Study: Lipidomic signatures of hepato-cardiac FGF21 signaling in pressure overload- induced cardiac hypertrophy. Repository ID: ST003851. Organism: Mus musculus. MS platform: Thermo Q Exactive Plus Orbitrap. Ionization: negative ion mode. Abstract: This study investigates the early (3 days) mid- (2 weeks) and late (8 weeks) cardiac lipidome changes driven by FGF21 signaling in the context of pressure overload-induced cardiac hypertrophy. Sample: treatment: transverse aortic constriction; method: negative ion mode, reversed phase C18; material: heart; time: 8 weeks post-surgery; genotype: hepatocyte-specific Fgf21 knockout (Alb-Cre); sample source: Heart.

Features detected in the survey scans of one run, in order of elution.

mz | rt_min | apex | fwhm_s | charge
327.2336 | 1.80 | 1.2e5 | 4 | -
443.1537 | 1.80 | 8.4e4 | 4 | -
176.8581 | 1.80 | 6.7e4 | 5 | -
427.1587 | 1.81 | 1.2e5 | 4 | -
178.8577 | 1.85 | 1.4e5 | 5 | -
176.8581 | 1.85 | 6.8e4 | 3 | -
330.8575 | 1.87 | 2.8e5 | 64 | -
178.8577 | 1.90 | 1.6e5 | 5 | -
176.8581 | 1.90 | 6.0e4 | 6 | -
667.5330 | 1.92 | 3.5e5 | 4 | -
150.8883 | 1.92 | 3.4e5 | 5 | -
505.1492 | 1.92 | 3.4e5 | 4 | -
506.1507 | 1.92 | 3.1e5 | 4 | -
186.8870 | 1.92 | 2.7e5 | 176 | -
429.1954 | 1.92 | 2.5e5 | 4 | -
445.1904 | 1.92 | 2.5e5 | 4 | -
509.1520 | 1.92 | 2.2e5 | 4 | -
503.1498 | 1.92 | 2.1e5 | 4 | -
164.8879 | 1.92 | 1.4e5 | 4 | -
244.9035 | 1.92 | 1.4e5 | 15 | -
152.8853 | 1.92 | 1.4e5 | 5 | -
177.9074 | 1.92 | 1.3e5 | 6 | -
158.8893 | 1.92 | 1.1e5 | 5 | -
473.2830 | 1.92 | 9.4e4 | 5 | -
162.8873 | 1.92 | 9.3e4 | 6 | -
529.1205 | 1.92 | 6.8e4 | 4 | -
243.9089 | 1.92 | 6.7e4 | 8 | -
160.8876 | 1.92 | 6.5e4 | 7 | -
196.8780 | 1.92 | 6.3e4 | 6 | -
373.0110 | 1.92 | 6.3e4 | 11 | -
163.8885 | 1.92 | 6.1e4 | 7 | -
326.1881 | 1.94 | 2.1e5 | 26 | -
184.8629 | 1.94 | 1.7e5 | 9 | -
190.8583 | 1.94 | 9.5e4 | 49 | -
210.8478 | 1.94 | 8.7e4 | 15 | -
387.0266 | 1.96 | 6.0e4 | 12 | -
419.1538 | 1.97 | 6.9e4 | 4 | -
437.0235 | 1.97 | 6.2e4 | 11 | -
212.9973 | 1.97 | 5.9e4 | 12 | -
218.8772 | 1.98 | 1.3e5 | 10 | -
403.1588 | 1.98 | 7.9e4 | 4 | -
473.3063 | 1.99 | 2.2e5 | 4 | 1
176.8583 | 2.02 | 6.9e4 | 12 | -
379.1589 | 2.12 | 1.6e5 | 4 | -
395.1536 | 2.13 | 1.1e5 | 4 | -
457.1131 | 2.13 | 6.0e4 | 4 | -
178.8577 | 2.14 | 1.7e5 | 25 | -
298.8673 | 2.14 | 7.1e4 | 65 | -
218.8772 | 2.15 | 1.2e5 | 6 | -
176.8582 | 2.15 | 7.1e4 | 9 | -
210.8478 | 2.31 | 8.3e4 | 18 | -
176.8582 | 2.31 | 6.0e4 | 7 | -
158.0810 | 2.34 | 2.6e5 | 8 | -
184.8887 | 2.35 | 3.3e5 | 5 | -
244.9035 | 2.37 | 6.9e4 | 14 | -
396.2183 | 2.40 | 1.3e5 | 4 | -
218.8771 | 2.40 | 1.1e5 | 2 | -
210.8477 | 2.40 | 6.9e4 | 2 | -
210.8477 | 2.44 | 6.3e4 | 3 | -
176.8582 | 2.48 | 6.1e4 | 5 | -
218.8772 | 2.49 | 1.1e5 | 3 | -
184.8887 | 2.50 | 3.5e5 | 10 | -
180.9724 | 2.50 | 1.1e5 | 41 | -
218.8772 | 2.55 | 1.2e5 | 4 | -
161.8928 | 2.59 | 3.5e5 | 47 | -
178.8577 | 2.59 | 1.5e5 | 22 | -
184.8887 | 2.60 | 3.6e5 | 25 | -
176.8583 | 2.61 | 8.8e4 | 8 | -
210.8478 | 2.67 | 8.7e4 | 21 | -
374.1725 | 2.68 | 3.6e5 | 4 | 1
436.1320 | 2.68 | 1.1e5 | 4 | -
430.1336 | 2.68 | 8.5e4 | 4 | -
433.1327 | 2.68 | 7.3e4 | 4 | -
434.1313 | 2.68 | 6.8e4 | 4 | -
337.0297 | 2.68 | 6.7e4 | 16 | -
590.0898 | 2.68 | 6.1e4 | 4 | -
355.1589 | 2.70 | 3.2e5 | 4 | -
371.1537 | 2.70 | 2.7e5 | 4 | -
332.8559 | 2.70 | 2.0e5 | 63 | -
433.1134 | 2.70 | 1.0e5 | 4 | -
359.8460 | 2.70 | 1.0e5 | 6 | -
358.8482 | 2.70 | 6.5e4 | 12 | 3
427.1148 | 2.70 | 6.2e4 | 3 | -
563.0703 | 2.70 | 6.2e4 | 4 | -
303.8664 | 2.70 | 5.9e4 | 187 | -
324.8945 | 2.70 | 5.8e4 | 25 | -
587.0714 | 2.71 | 5.9e4 | 5 | -
176.8581 | 2.73 | 6.4e4 | 13 | -
161.8882 | 2.77 | 1.3e5 | 9 | -
200.8505 | 2.78 | 3.5e5 | 13 | -
202.8563 | 2.78 | 3.1e5 | 7 | -
161.9123 | 2.78 | 2.8e5 | 7 | -
183.9162 | 2.78 | 2.2e5 | 156 | -
162.8872 | 2.78 | 1.4e5 | 7 | -
279.1637 | 2.78 | 1.2e5 | 6 | -
341.8577 | 2.78 | 1.1e5 | 8 | -
158.8893 | 2.78 | 1.1e5 | 8 | -
201.8487 | 2.78 | 9.9e4 | 7 | -
192.8554 | 2.78 | 9.3e4 | 9 | -
196.8780 | 2.78 | 8.1e4 | 8 | -
309.1745 | 2.78 | 8.0e4 | 8 | -
166.8899 | 2.78 | 7.1e4 | 13 | -
163.8884 | 2.78 | 6.8e4 | 9 | -
340.8868 | 2.78 | 6.7e4 | 5 | -
184.8629 | 2.81 | 3.3e5 | 7 | -
265.1480 | 2.81 | 3.2e5 | 7 | -
573.1467 | 2.81 | 3.1e5 | 6 | -
171.8842 | 2.81 | 3.0e5 | 124 | -
274.8959 | 2.81 | 2.7e5 | 8 | -
156.9798 | 2.81 | 2.5e5 | 6 | -
381.1743 | 2.81 | 2.5e5 | 5 | -
177.9074 | 2.81 | 2.1e5 | 7 | -
722.5994 | 2.81 | 1.9e5 | 5 | -
557.1517 | 2.81 | 1.9e5 | 6 | -
259.9010 | 2.81 | 1.8e5 | 9 | -
197.8557 | 2.81 | 1.8e5 | 9 | -
197.8513 | 2.81 | 1.8e5 | 11 | -
164.8879 | 2.81 | 1.7e5 | 8 | -
905.5069 | 2.81 | 1.7e5 | 5 | -
195.8543 | 2.81 | 1.7e5 | 9 | -
859.5880 | 2.81 | 1.6e5 | 6 | 1
342.8555 | 2.81 | 1.5e5 | 6 | -
190.8583 | 2.81 | 1.4e5 | 101 | -
170.8320 | 2.81 | 1.2e5 | 7 | -
725.6419 | 2.81 | 1.1e5 | 7 | -
293.1796 | 2.81 | 1.1e5 | 7 | -
243.9528 | 2.81 | 1.1e5 | 6 | -
151.8884 | 2.81 | 1.1e5 | 7 | -
762.6006 | 2.81 | 1.0e5 | 6 | -
297.1466 | 2.81 | 9.5e4 | 13 | -
256.9062 | 2.81 | 8.7e4 | 7 | -
168.8350 | 2.81 | 8.2e4 | 8 | -
207.0113 | 2.81 | 7.4e4 | 4 | -
172.8291 | 2.81 | 6.8e4 | 9 | -
214.8586 | 2.81 | 6.8e4 | 8 | -
202.8583 | 2.81 | 6.5e4 | 7 | -
353.2009 | 2.81 | 6.4e4 | 8 | -
337.2059 | 2.81 | 6.2e4 | 5 | -
230.9882 | 2.81 | 5.8e4 | 21 | -
240.9111 | 2.84 | 3.7e5 | 7 | -
227.9066 | 2.84 | 1.8e5 | 190 | -
217.8532 | 2.84 | 1.6e5 | 7 | -
218.8772 | 2.84 | 1.5e5 | 10 | -
182.9183 | 2.84 | 9.9e4 | 10 | -
160.8876 | 2.84 | 9.3e4 | 8 | -
383.0154 | 2.84 | 9.0e4 | 15 | -
199.8636 | 2.84 | 8.3e4 | 9 | -
212.9973 | 2.84 | 7.2e4 | 29 | -
156.8969 | 2.84 | 7.0e4 | 25 | -
275.8958 | 2.84 | 6.8e4 | 7 | -
279.1715 | 2.84 | 6.4e4 | 12 | -
178.8577 | 2.87 | 1.4e5 | 10 | -
176.8582 | 2.88 | 6.0e4 | 9 | -
218.8772 | 2.98 | 1.2e5 | 4 | -
339.7882 | 2.98 | 6.4e4 | 118 | -
210.8478 | 2.99 | 9.2e4 | 9 | -
178.8577 | 3.02 | 1.4e5 | 12 | -
492.3463 | 3.02 | 1.4e5 | 5 | 1
176.8583 | 3.02 | 7.8e4 | 9 | -
161.8928 | 3.03 | 3.2e5 | 23 | -
218.8772 | 3.06 | 1.2e5 | 10 | -
184.8887 | 3.07 | 3.3e5 | 10 | -
210.8478 | 3.07 | 8.1e4 | 8 | -
176.8582 | 3.09 | 7.6e4 | 4 | -
325.1809 | 3.10 | 1.1e5 | 77 | -
839.4876 | 3.12 | 1.6e5 | 4 | 1
180.9724 | 3.15 | 1.3e5 | 46 | -
176.8580 | 3.15 | 5.8e4 | 8 | -
815.4880 | 3.19 | 1.5e5 | 4 | 1
218.8772 | 3.19 | 1.2e5 | 4 | -
247.8921 | 3.21 | 1.7e5 | 115 | -
511.2770 | 3.21 | 1.1e5 | 4 | -
210.8478 | 3.21 | 8.6e4 | 5 | -
176.8583 | 3.23 | 7.6e4 | 7 | -
158.0810 | 3.24 | 2.9e5 | 52 | -
425.3069 | 3.29 | 7.2e4 | 3 | -
866.5568 | 3.30 | 9.9e4 | 4 | 1
206.9719 | 3.32 | 1.2e5 | 44 | -
224.8706 | 3.33 | 6.7e4 | 74 | -
791.4879 | 3.34 | 8.6e4 | 5 | 1
176.8582 | 3.36 | 7.6e4 | 6 | -
624.4250 | 3.38 | 2.0e5 | 6 | 1
218.8773 | 3.40 | 1.2e5 | 11 | -
219.8747 | 3.41 | 1.7e5 | 106 | -
210.8478 | 3.41 | 9.3e4 | 14 | -
635.4112 | 3.42 | 1.6e5 | 4 | 1
245.9032 | 3.43 | 6.8e4 | 82 | -
767.4876 | 3.45 | 7.2e4 | 4 | -
778.5035 | 3.45 | 6.4e4 | 5 | -
538.4118 | 3.47 | 5.9e4 | 3 | -
330.8575 | 3.48 | 3.0e5 | 28 | -
209.8798 | 3.49 | 8.0e4 | 122 | -
176.8583 | 3.49 | 7.6e4 | 7 | -
203.8773 | 3.50 | 6.8e4 | 94 | -
173.8812 | 3.52 | 9.9e4 | 92 | -
215.0091 | 3.53 | 2.5e5 | 124 | -
210.8479 | 3.53 | 9.2e4 | 14 | -
201.8790 | 3.55 | 1.1e5 | 122 | -
176.8582 | 3.55 | 7.3e4 | 6 | -
867.5193 | 3.61 | 3.4e5 | 5 | 1
218.8772 | 3.61 | 1.3e5 | 10 | -
353.0244 | 3.62 | 5.8e4 | 29 | -
158.0810 | 3.63 | 3.2e5 | 28 | 1
383.1902 | 3.63 | 3.1e5 | 4 | -
172.0968 | 3.63 | 2.9e5 | 241 | -
399.1848 | 3.63 | 2.8e5 | 4 | 1
859.5883 | 3.63 | 2.2e5 | 9 | 1
461.1446 | 3.63 | 1.3e5 | 5 | -
458.1451 | 3.63 | 1.1e5 | 4 | -
236.8414 | 3.63 | 1.1e5 | 103 | -
455.1461 | 3.63 | 1.0e5 | 4 | -
459.1436 | 3.63 | 9.8e4 | 4 | -
209.8220 | 3.63 | 6.7e4 | 80 | -
211.8492 | 3.63 | 5.8e4 | 40 | -
198.8635 | 3.65 | 2.9e5 | 112 | -
341.8846 | 3.65 | 2.2e5 | 87 | -
178.8577 | 3.65 | 1.5e5 | 56 | -
839.6195 | 3.65 | 5.8e4 | 7 | -
244.9167 | 3.66 | 5.8e4 | 9 | -
176.8583 | 3.68 | 7.6e4 | 12 | -
604.4622 | 3.69 | 1.3e5 | 4 | -
246.8948 | 3.69 | 6.1e4 | 61 | -
219.8322 | 3.70 | 7.1e4 | 69 | -
870.5299 | 3.71 | 7.2e4 | 7 | 1
222.8736 | 3.75 | 6.5e4 | 48 | -
580.3397 | 3.75 | 5.9e4 | 3 | -
218.8773 | 3.77 | 1.3e5 | 14 | -
161.8928 | 3.78 | 3.4e5 | 29 | -
207.8777 | 3.78 | 1.8e5 | 125 | -
210.8478 | 3.78 | 7.7e4 | 6 | -
793.5035 | 3.83 | 1.9e5 | 5 | 1
867.5192 | 3.86 | 2.1e5 | 4 | 1
176.8583 | 3.87 | 7.5e4 | 6 | -
854.4990 | 3.87 | 6.6e4 | 6 | -
161.8928 | 3.88 | 3.6e5 | 7 | -
843.5193 | 3.88 | 1.4e5 | 5 | 1
782.4774 | 3.88 | 1.1e5 | 6 | 1
819.5193 | 3.91 | 1.1e5 | 5 | -
905.5203 | 3.91 | 5.8e4 | 4 | -
242.8164 | 3.92 | 7.1e4 | 82 | -
564.3449 | 3.92 | 6.2e4 | 4 | -
161.8928 | 3.94 | 3.5e5 | 6 | -
346.1776 | 3.94 | 8.4e4 | 3 | -
176.8583 | 3.94 | 7.6e4 | 7 | -
764.4672 | 3.95 | 6.6e4 | 6 | -
880.5146 | 3.96 | 1.6e5 | 6 | 1
218.8772 | 3.98 | 1.4e5 | 9 | -
846.5300 | 4.00 | 1.8e5 | 7 | 1
302.8653 | 4.01 | 8.8e4 | 120 | -
210.8479 | 4.01 | 8.6e4 | 14 | -
298.8673 | 4.01 | 8.2e4 | 124 | -
161.8928 | 4.05 | 3.6e5 | 3 | -
330.8576 | 4.07 | 3.2e5 | 77 | -
212.8487 | 4.07 | 1.5e5 | 182 | -
176.8582 | 4.07 | 6.8e4 | 7 | -
218.8772 | 4.08 | 1.4e5 | 3 | -
182.8606 | 4.08 | 1.1e5 | 190 | -
822.5302 | 4.08 | 7.5e4 | 8 | 1
164.8943 | 4.09 | 3.7e5 | 192 | -
210.8478 | 4.09 | 8.9e4 | 12 | -
830.4988 | 4.09 | 7.0e4 | 9 | -
178.8577 | 4.11 | 1.6e5 | 13 | -
337.8560 | 4.11 | 7.7e4 | 89 | -
894.5881 | 4.11 | 6.9e4 | 4 | -
218.8772 | 4.13 | 1.2e5 | 5 | -
855.5034 | 4.13 | 6.5e4 | 4 | -
831.5031 | 4.13 | 6.2e4 | 10 | -
338.8580 | 4.14 | 2.6e5 | 125 | 1
881.5196 | 4.14 | 2.2e5 | 4 | 1
205.8770 | 4.14 | 1.2e5 | 122 | -
245.8159 | 4.14 | 9.2e4 | 70 | -
249.8258 | 4.14 | 6.4e4 | 95 | -
366.8072 | 4.15 | 7.3e4 | 66 | -
817.5037 | 4.18 | 7.4e4 | 7 | 1
206.8783 | 4.19 | 7.8e4 | 97 | -
856.5134 | 4.20 | 6.5e4 | 12 | -
376.8361 | 4.21 | 9.7e4 | 90 | -
821.5909 | 4.23 | 1.1e5 | 4 | 1
795.5195 | 4.23 | 6.8e4 | 6 | -
306.8681 | 4.23 | 6.1e4 | 98 | -
758.4776 | 4.23 | 6.1e4 | 6 | -
332.8560 | 4.24 | 2.2e5 | 123 | -
204.8781 | 4.24 | 1.3e5 | 126 | -
218.8772 | 4.24 | 1.1e5 | 5 | -
176.8583 | 4.24 | 9.6e4 | 11 | -
717.4723 | 4.24 | 7.6e4 | 5 | -
814.5045 | 4.26 | 5.9e4 | 9 | -
158.8919 | 4.28 | 3.6e5 | 201 | -
210.8478 | 4.28 | 7.7e4 | 18 | -
823.5334 | 4.30 | 6.0e4 | 11 | -
178.8577 | 4.32 | 1.5e5 | 8 | -
806.5358 | 4.32 | 8.1e4 | 6 | 1
652.4568 | 4.35 | 1.9e5 | 7 | 1
804.5196 | 4.35 | 7.5e4 | 7 | 1
211.8493 | 4.35 | 5.9e4 | 52 | -
218.8773 | 4.36 | 1.5e5 | 19 | -
349.8171 | 4.40 | 8.9e4 | 58 | -
359.8461 | 4.40 | 7.6e4 | 43 | -
301.8663 | 4.41 | 9.8e4 | 103 | -
215.8453 | 4.42 | 7.0e4 | 43 | -
798.5300 | 4.43 | 2.7e5 | 7 | 1
178.8576 | 4.43 | 1.8e5 | 4 | -
933.4236 | 4.43 | 8.5e4 | 5 | -
860.5460 | 4.43 | 8.0e4 | 8 | 1
449.0237 | 4.43 | 7.2e4 | 7 | -
244.8290 | 4.43 | 6.8e4 | 103 | -
304.8660 | 4.45 | 1.3e5 | 123 | -
335.8567 | 4.46 | 2.7e5 | 125 | -
212.9101 | 4.46 | 1.3e5 | 34 | -
176.8583 | 4.46 | 8.0e4 | 13 | -
212.9971 | 4.46 | 6.6e4 | 3 | -
331.8576 | 4.46 | 6.2e4 | 7 | -
243.8152 | 4.46 | 5.8e4 | 106 | -
898.5617 | 4.49 | 1.9e5 | 7 | 1
719.5355 | 4.51 | 2.4e5 | 7 | 1
176.8583 | 4.54 | 6.9e4 | 8 | -
293.1792 | 4.55 | 6.0e4 | 19 | -
409.3116 | 4.56 | 1.3e5 | 6 | -
210.8479 | 4.56 | 8.4e4 | 20 | -
875.5650 | 4.56 | 6.0e4 | 7 | -
300.8656 | 4.58 | 5.8e4 | 91 | -
743.4878 | 4.59 | 7.9e4 | 8 | 1
769.5033 | 4.60 | 3.4e5 | 6 | 1
247.8237 | 4.60 | 1.4e5 | 122 | -
856.5507 | 4.63 | 7.4e4 | 5 | 1
907.5354 | 4.68 | 1.8e5 | 6 | 1
245.0040 | 4.68 | 5.8e4 | 15 | -
772.4933 | 4.69 | 1.3e5 | 5 | 1
804.4985 | 4.69 | 8.4e4 | 5 | -
293.1792 | 4.69 | 6.7e4 | 39 | -
243.9529 | 4.69 | 5.8e4 | 33 | -
178.8577 | 4.71 | 1.3e5 | 14 | -
771.5191 | 4.72 | 2.8e5 | 7 | 1
858.5660 | 4.72 | 7.9e4 | 11 | -
176.8583 | 4.72 | 7.1e4 | 15 | -
749.5454 | 4.73 | 1.0e5 | 5 | 1
860.5465 | 4.75 | 1.5e5 | 7 | 1
807.5021 | 4.75 | 5.8e4 | 9 | -
806.4987 | 4.78 | 1.4e5 | 8 | -
226.9086 | 4.79 | 1.3e5 | 69 | -
786.5094 | 4.79 | 1.1e5 | 6 | -
787.5126 | 4.79 | 9.0e4 | 4 | -
230.9881 | 4.79 | 6.5e4 | 4 | -
545.0253 | 4.79 | 5.8e4 | 36 | -
908.5825 | 4.82 | 1.5e5 | 6 | 1
218.8772 | 4.82 | 1.3e5 | 7 | -
194.9878 | 4.82 | 6.2e4 | 12 | -
241.8252 | 4.83 | 9.0e4 | 122 | -
832.5146 | 4.86 | 1.9e5 | 7 | -
798.5300 | 4.86 | 1.9e5 | 5 | 1
736.4933 | 4.90 | 3.2e5 | 5 | 1
342.8555 | 4.90 | 1.4e5 | 5 | -
796.5138 | 4.91 | 8.3e4 | 6 | -
483.0455 | 4.91 | 7.9e4 | 25 | -
363.0091 | 4.91 | 7.7e4 | 14 | -
212.9972 | 4.91 | 7.1e4 | 9 | -
429.0368 | 4.91 | 6.9e4 | 20 | -
413.0059 | 4.91 | 6.4e4 | 26 | -
1023.4909 | 4.93 | 3.7e5 | 11 | -
828.5192 | 4.93 | 1.6e5 | 6 | 1
892.5549 | 4.93 | 1.5e5 | 12 | 1
154.9729 | 4.93 | 1.0e5 | 6 | -
1025.4931 | 4.93 | 8.8e4 | 11 | -
230.9880 | 4.93 | 7.3e4 | 12 | -
547.0215 | 4.93 | 7.0e4 | 43 | -
701.5844 | 4.93 | 6.4e4 | 12 | -
474.2862 | 4.93 | 6.1e4 | 8 | -
232.9295 | 4.93 | 6.0e4 | 56 | -
1022.4920 | 4.94 | 2.6e5 | 10 | -
864.5325 | 4.94 | 1.9e5 | 9 | 1
942.5487 | 4.94 | 1.7e5 | 11 | -
235.9304 | 4.94 | 7.8e4 | 57 | -
529.0306 | 4.94 | 7.0e4 | 58 | -
209.0034 | 4.94 | 6.8e4 | 49 | -
593.0433 | 4.94 | 6.3e4 | 30 | -
603.0475 | 4.94 | 6.0e4 | 16 | -
768.4976 | 4.95 | 3.6e5 | 5 | 1
433.0118 | 4.95 | 7.3e4 | 102 | -
509.0240 | 4.95 | 6.2e4 | 17 | -
391.0023 | 4.95 | 6.1e4 | 8 | -
308.9980 | 4.95 | 6.1e4 | 12 | -
891.5511 | 4.96 | 3.4e5 | 9 | -
473.2827 | 4.96 | 2.1e5 | 11 | -
238.9319 | 4.96 | 7.8e4 | 20 | -
661.0311 | 4.96 | 7.2e4 | 10 | -
258.0074 | 4.96 | 6.7e4 | 6 | -
515.0151 | 4.96 | 6.6e4 | 32 | -
377.0247 | 4.96 | 6.5e4 | 16 | -
164.9956 | 4.96 | 6.3e4 | 29 | -
421.0120 | 4.96 | 6.3e4 | 48 | -
235.1084 | 4.96 | 6.2e4 | 50 | -
611.0341 | 4.96 | 6.2e4 | 74 | -
395.0153 | 4.96 | 6.0e4 | 24 | -
673.0511 | 4.96 | 5.7e4 | 17 | -
988.5384 | 4.98 | 3.1e5 | 11 | 1
790.5035 | 4.98 | 2.4e5 | 8 | 1
1024.4925 | 4.98 | 2.3e5 | 11 | -
746.6148 | 4.98 | 2.0e5 | 11 | 1
725.6419 | 4.98 | 1.8e5 | 10 | 1
943.5522 | 4.98 | 9.2e4 | 11 | -
